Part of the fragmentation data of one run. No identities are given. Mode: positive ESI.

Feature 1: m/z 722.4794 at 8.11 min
mz;rel. int.
97.0642;2
108.0836;4
117.0914;5
133.0853;3
157.1225;2
177.1117;2
182.1058;2
182.9008;2
232.0691;2
232.0994;2
264.9306;2
271.0945;3
391.2026;2
420.8398;2
449.2386;2
505.3351;2
544.2405;2
589.9499;2
624.3489;2
634.8025;2
685.4400;5
685.9540;2
718.9454;3
719.1235;2
719.4499;2
719.9720;3
720.4343;2
722.4777;100

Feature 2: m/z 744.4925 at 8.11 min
mz;rel. int.
87.0474;3
97.1053;2
108.0845;3
115.0797;2
117.0913;4
128.9540;3
135.0779;3
151.0847;3
175.1334;4
214.1264;2
234.1239;2
255.1504;3
267.0995;2
290.0588;3
381.1745;3
510.3391;2
656.2118;3
669.6990;2
684.9092;2
700.0168;3
707.4565;7
707.9615;4
708.4552;3
712.8791;3
724.4952;2
741.4800;7
741.5329;2
744.4927;100

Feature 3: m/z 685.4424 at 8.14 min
mz;rel. int.
99.0822;2
108.0887;2
160.9564;2
161.1381;2
186.1224;3
233.1665;2
303.1423;2
313.1986;2
321.2613;2
324.1876;2
328.2287;3
361.1816;3
373.2350;2
391.2287;2
447.2934;2
528.9871;2
625.4037;3
640.8126;2
652.1854;2
653.5323;2
656.4364;5
656.9420;6
657.4230;2
657.9348;2
661.0284;2
662.2505;2
683.4392;2
685.4411;100

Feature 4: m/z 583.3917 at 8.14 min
mz;rel. int.
124.0781;3
137.1332;3
173.1410;3
175.1361;2
197.1149;3
197.2238;3
232.0844;2
235.0832;3
249.2440;2
255.0747;3
257.2284;3
290.1742;2
327.2238;3
400.8398;3
404.7297;3
409.2374;2
447.2838;3
467.2947;2
505.3427;3
522.6855;4
523.3461;3
531.2891;2
554.6248;2
563.3952;3
580.3598;3
580.8981;2
581.3323;3
583.3909;100

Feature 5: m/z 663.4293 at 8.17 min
mz;rel. int.
89.0593;2
103.0390;2
111.0781;2
117.0953;4
161.1380;2
189.0247;2
193.0997;2
195.1160;2
201.0811;2
236.9308;2
316.1841;2
337.2699;3
347.2123;3
350.3022;2
375.2002;3
413.7980;2
433.2459;3
447.2859;3
491.2899;2
521.3369;3
526.3016;2
574.9243;3
607.3801;2
634.4244;3
634.9256;4
659.5520;2
660.4135;2
663.4293;100

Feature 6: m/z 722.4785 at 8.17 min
mz;rel. int.
90.9756;8
108.0854;7
175.1331;6
179.1164;6
193.1107;5
203.0479;7
240.9254;5
255.1696;6
256.8268;6
320.1875;6
337.2762;6
373.2329;8
407.2535;7
408.2568;7
437.1943;7
447.0590;6
493.3195;7
652.4187;6
656.4346;14
656.9457;7
664.4520;5
685.4421;19
685.9368;13
688.5563;6
689.4643;6
719.5001;7
720.9561;6
722.4785;100

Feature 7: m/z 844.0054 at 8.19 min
mz;rel. int.
117.0883;6
162.9956;5
175.1320;6
177.1133;5
233.1686;6
366.1182;6
395.2238;5
424.1621;7
424.1948;6
465.2943;5
482.2063;7
540.2542;7
621.3781;5
662.9874;6
690.4709;7
757.5172;7
758.0091;6
833.0063;9
833.5181;13
834.0247;15
839.5533;11
840.0452;21
840.5579;18
840.9985;6
841.0598;7
841.5364;9
842.0494;5
844.0073;100

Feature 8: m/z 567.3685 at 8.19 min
mz;rel. int.
101.0989;10
108.0857;12
115.0713;9
117.0903;10
134.9972;10
144.0768;9
153.1049;11
154.0830;13
158.9632;25
166.0888;9
196.0418;9
226.9566;12
231.0347;9
275.1290;9
299.1812;13
346.1966;9
349.1844;9
351.7225;9
372.2658;11
389.2679;10
481.2548;13
482.2861;12
545.9463;9
565.0137;11
565.2919;10
565.3392;15
565.7021;16
567.3682;100

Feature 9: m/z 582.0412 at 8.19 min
mz;rel. int.
123.0836;14
144.0816;20
226.9556;13
232.1874;15
233.0758;15
240.9240;15
288.8651;16
329.2078;14
336.0523;15
339.1901;13
368.7683;15
389.2477;24
390.2520;15
392.0133;13
426.2446;13
429.2831;15
438.8336;14
447.2994;18
484.2957;15
500.2182;13
542.0747;15
545.5144;14
555.2761;13
556.6631;13
579.3513;28
580.3526;22
582.0392;100

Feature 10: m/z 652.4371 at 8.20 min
mz;rel. int.
103.0383;100
103.0773;52
108.0836;58
115.0752;56
206.8329;63
234.1879;60
249.1812;55
255.1570;57
337.2691;87
341.1332;52
343.8409;55
389.2528;86
401.9270;53
433.2431;93
434.2482;56
477.2986;63
491.2953;75
554.5405;60
586.7534;55
589.3566;54
612.9068;56
619.3969;55
619.8940;67
650.0611;57
650.4079;63
650.4821;77
650.5161;71
650.9131;76

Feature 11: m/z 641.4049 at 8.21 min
mz;rel. int.
87.0452;3
99.0809;6
108.0860;3
117.0907;4
204.9868;3
210.0440;3
244.7442;3
274.0902;3
337.2691;5
352.7092;3
367.1989;3
389.2102;3
425.2328;3
447.2478;3
488.3481;3
505.3004;4
533.3307;3
582.0620;3
586.6187;3
593.3748;3
607.3434;3
612.4119;4
612.9036;9
617.9023;3
620.3311;3
638.3789;3
639.3964;3
641.4053;100

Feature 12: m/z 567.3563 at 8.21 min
mz;rel. int.
68.8920;10
97.0588;11
108.0819;11
115.0758;15
130.0883;10
174.0910;10
215.1395;10
226.9442;22
255.0544;10
265.2664;10
289.0835;10
289.1390;11
301.1433;14
339.2211;15
375.2098;10
388.1713;12
413.1813;10
447.2920;11
495.2735;11
520.1636;10
539.2991;16
542.9827;10
543.3348;11
564.6616;10
564.7080;10
564.9976;11
565.6761;11
567.3540;100

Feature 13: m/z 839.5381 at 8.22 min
mz;rel. int.
115.0728;5
117.0868;8
157.0985;5
177.1158;6
186.1188;7
188.1017;5
233.1874;5
244.1661;6
302.2117;6
325.2104;6
329.2343;5
423.3246;5
447.2814;5
448.2884;5
482.1907;5
491.1592;5
611.3624;7
620.6232;6
825.1173;5
833.0026;11
833.5075;13
834.0079;7
834.4920;7
834.9687;5
836.9919;9
837.3485;6
837.4780;6
839.5396;100

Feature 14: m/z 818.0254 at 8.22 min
mz;rel. int.
103.0353;3
108.0819;4
117.0882;6
132.9884;4
157.1175;3
175.1292;5
177.0655;4
177.1073;5
210.0343;5
217.0770;5
233.1674;4
371.2434;3
382.8588;4
435.2567;3
438.1646;7
447.2852;4
509.2960;5
563.4805;3
597.7839;4
625.3606;5
728.9850;4
741.4557;3
810.9744;6
814.9748;9
815.4805;10
815.9822;4
816.5103;7
818.0279;100

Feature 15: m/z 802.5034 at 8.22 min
mz;rel. int.
81.0679;4
99.0795;5
108.0834;4
122.0582;5
133.0843;4
137.1051;5
151.0677;7
157.0983;4
175.1339;4
183.0862;4
186.1194;4
204.0799;4
233.1711;5
247.0448;4
277.0536;4
316.1366;4
343.1869;4
348.6775;4
451.2522;5
504.8760;4
540.1469;4
555.3229;4
661.4318;4
750.1776;4
773.4899;4
799.5239;5
800.4782;4
802.5009;100

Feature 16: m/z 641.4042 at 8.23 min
mz;rel. int.
105.0753;3
115.0758;3
117.0859;2
140.0701;3
147.0823;3
210.0448;2
255.1496;3
285.1616;2
311.2321;3
331.1731;4
337.2679;4
359.6612;3
373.2151;3
389.2119;4
394.7354;2
424.1535;3
447.2823;3
448.2773;3
483.2042;2
574.3781;3
580.0314;3
581.7035;2
606.4177;2
612.4023;9
612.9063;3
613.4052;6
633.4099;3
641.4068;100

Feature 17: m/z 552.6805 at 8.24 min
mz;rel. int.
80.8854;20
117.0876;27
132.9815;16
135.1036;19
138.0494;16
164.9169;26
177.1105;17
216.1875;18
261.1489;20
273.1694;15
288.1479;15
319.2049;16
320.8570;19
324.8807;15
389.2043;18
418.2396;15
418.7154;16
418.8456;15
423.2142;16
429.3090;15
437.2422;15
447.2874;18
458.8641;16
505.3285;16
510.2952;20
533.3132;15
551.0080;15
552.6763;100

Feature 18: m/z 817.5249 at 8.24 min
mz;rel. int.
101.0972;3
102.0650;3
157.1207;3
177.1080;3
197.1089;3
217.1180;3
254.1565;3
275.0322;3
287.9858;3
332.2422;3
397.1565;3
438.1822;4
454.2723;3
529.7603;3
531.7391;3
548.7977;3
554.2541;4
637.4952;3
661.0023;3
669.8995;3
796.2408;3
813.4846;5
813.9935;6
814.5016;5
814.9653;8
815.4745;5
815.9861;6
817.5261;100

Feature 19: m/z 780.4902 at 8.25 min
mz;rel. int.
99.0746;2
108.0839;2
117.0913;5
131.0713;2
157.0983;2
157.1184;2
158.1249;2
175.1306;5
204.1480;2
228.9478;2
324.1000;3
327.1906;2
331.2031;3
349.1825;2
380.1328;2
389.2363;3
447.2831;2
503.3004;2
639.3980;3
690.0797;2
723.1523;3
751.4740;8
751.9937;4
752.4770;2
755.4561;2
770.9995;2
773.3029;2
780.4911;100

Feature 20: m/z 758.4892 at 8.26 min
mz;rel. int.
79.0556;2
80.9493;2
87.0441;2
102.0667;2
103.0410;2
108.0866;2
115.0765;3
117.0903;6
144.0793;2
159.1482;2
166.1298;2
175.1336;2
317.1768;2
331.2132;2
333.1520;2
367.2725;2
389.2613;2
447.2904;2
449.2386;2
503.3223;2
625.7449;2
667.7205;2
729.4799;4
729.9836;4
730.4899;2
730.9943;3
755.4462;2
758.4905;100

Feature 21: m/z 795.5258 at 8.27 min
mz;rel. int.
87.0466;2
89.0654;2
99.0822;2
103.0350;2
117.0918;2
120.0763;2
131.0735;2
133.0838;2
144.0813;2
175.1352;3
215.1455;2
327.2096;2
331.2049;2
349.1880;4
389.2631;2
447.3298;2
486.3593;3
590.3574;2
595.8314;2
659.2811;2
680.5000;2
755.4883;2
758.4990;4
758.9893;4
787.0417;2
791.5122;2
791.9930;2
795.5234;100

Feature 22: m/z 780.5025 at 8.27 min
mz;rel. int.
89.0612;3
103.0370;3
103.0733;4
106.9479;3
115.0798;3
116.0693;3
117.1061;3
118.0913;4
133.0869;4
177.1134;3
180.1049;3
186.1333;3
233.1851;3
291.2145;3
294.8730;3
319.1452;4
427.7276;3
447.2930;3
459.1187;3
523.3044;3
639.3913;3
653.7094;3
751.4973;3
752.0120;3
752.5051;4
755.4871;4
778.4650;3
780.5010;100

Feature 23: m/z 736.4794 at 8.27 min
mz;rel. int.
101.0628;2
108.0851;3
115.0734;3
117.0906;4
118.0948;3
157.1008;2
157.1244;2
175.1343;4
186.1264;2
195.1494;2
199.1773;2
233.1736;2
251.1905;2
255.1634;2
289.1242;3
293.7033;2
347.1727;2
373.7709;2
419.2822;2
430.2640;2
433.2546;2
569.3374;2
609.3722;2
646.0705;2
682.8460;2
697.4457;2
707.9733;3
736.4754;100

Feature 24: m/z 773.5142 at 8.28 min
mz;rel. int.
99.0782;2
108.0878;5
115.0743;2
117.0881;2
133.0904;3
146.0306;2
157.1178;2
175.1318;2
186.1170;2
226.9479;2
306.1448;2
313.2020;2
375.2235;2
435.2227;2
447.2915;3
505.3282;2
545.3706;2
551.3111;3
612.4100;2
654.3975;2
659.2762;2
736.4805;2
765.2546;2
769.4742;2
769.9800;2
770.4808;4
771.5117;2
773.5121;100

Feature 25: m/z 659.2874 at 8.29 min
mz;rel. int.
96.8724;4
117.0889;3
196.0141;3
241.1941;3
250.9229;3
256.0916;4
302.7111;4
327.2373;4
335.2553;4
343.8337;3
356.6649;3
403.2315;6
460.8232;4
462.3062;4
523.9013;3
531.3077;3
600.7236;6
615.3654;4
616.0772;3
617.0630;4
619.8265;4
655.1386;4
656.4371;19
656.8188;4
656.9455;14
657.0328;4
657.4423;12
659.2861;100

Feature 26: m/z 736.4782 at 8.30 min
mz;rel. int.
71.0164;2
101.0989;2
103.0383;2
108.0821;2
115.0752;2
117.0896;3
151.0873;2
186.1306;2
204.1543;3
233.1727;2
244.1640;2
288.9092;2
289.1236;2
301.8401;2
347.1658;2
371.2350;2
403.2395;2
405.2145;2
407.1951;2
463.2748;2
579.3317;2
697.4305;2
707.4692;4
708.4819;2
725.4302;2
729.2501;2
729.4219;2
736.4775;100

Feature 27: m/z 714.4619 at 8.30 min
mz;rel. int.
103.0392;1
108.0863;1
117.0890;3
133.0874;1
136.1662;1
147.1185;1
157.1034;2
175.1319;2
219.1534;1
233.1799;1
303.1398;1
361.1798;1
414.2071;1
429.2739;1
537.3274;1
545.3708;1
623.4064;1
651.4058;1
678.4436;1
685.4536;4
685.9515;3
685.9913;1
686.4653;2
705.4932;1
709.4357;2
711.4199;1
711.5130;1
714.4642;100

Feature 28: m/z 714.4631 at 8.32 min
mz;rel. int.
89.0594;1
99.0802;2
103.0431;1
117.0930;3
133.0882;1
175.1307;3
186.1224;2
233.1772;3
303.1492;2
317.6954;1
337.2572;1
363.1932;2
389.2437;2
397.7416;1
432.8574;1
535.3093;2
563.3698;1
622.4139;1
676.4301;1
685.4608;3
685.9575;2
686.9561;2
710.4250;2
711.4235;1
711.7373;1
712.4227;2
712.5079;1
714.4625;100

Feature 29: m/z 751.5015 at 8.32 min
mz;rel. int.
99.0842;2
115.0713;2
117.0910;3
175.1364;3
177.1107;2
296.9214;2
313.1972;2
336.2633;2
360.2215;2
377.2225;2
449.2367;2
468.2794;2
483.2078;2
505.3303;2
505.3472;2
551.3312;2
633.3964;2
652.0381;2
667.4474;2
683.1889;2
692.8930;2
705.9523;2
714.4581;4
714.9628;3
746.8181;2
749.2178;2
749.4841;2
751.4994;100

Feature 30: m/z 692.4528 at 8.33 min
mz;rel. int.
87.0467;1
108.0837;3
116.0843;1
117.0897;3
154.1077;1
305.1578;2
313.2129;1
317.1547;3
319.1604;1
343.1115;1
375.2056;4
389.2160;1
423.3847;1
432.2373;1
433.2425;1
448.3018;2
547.8013;2
607.3784;2
630.4398;1
630.7525;1
634.7530;1
635.0872;2
663.4429;5
663.9425;3
664.4512;2
673.4088;1
685.5187;1
692.4489;100

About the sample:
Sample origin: Mus musculus
MS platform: maXis
Run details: method: C18 reverse phase, positive ESI LC-MS/MS; treatment stage: Post-treatment; material: feces; treatment: drinking water only (control); time: day after treatment: d12
Repository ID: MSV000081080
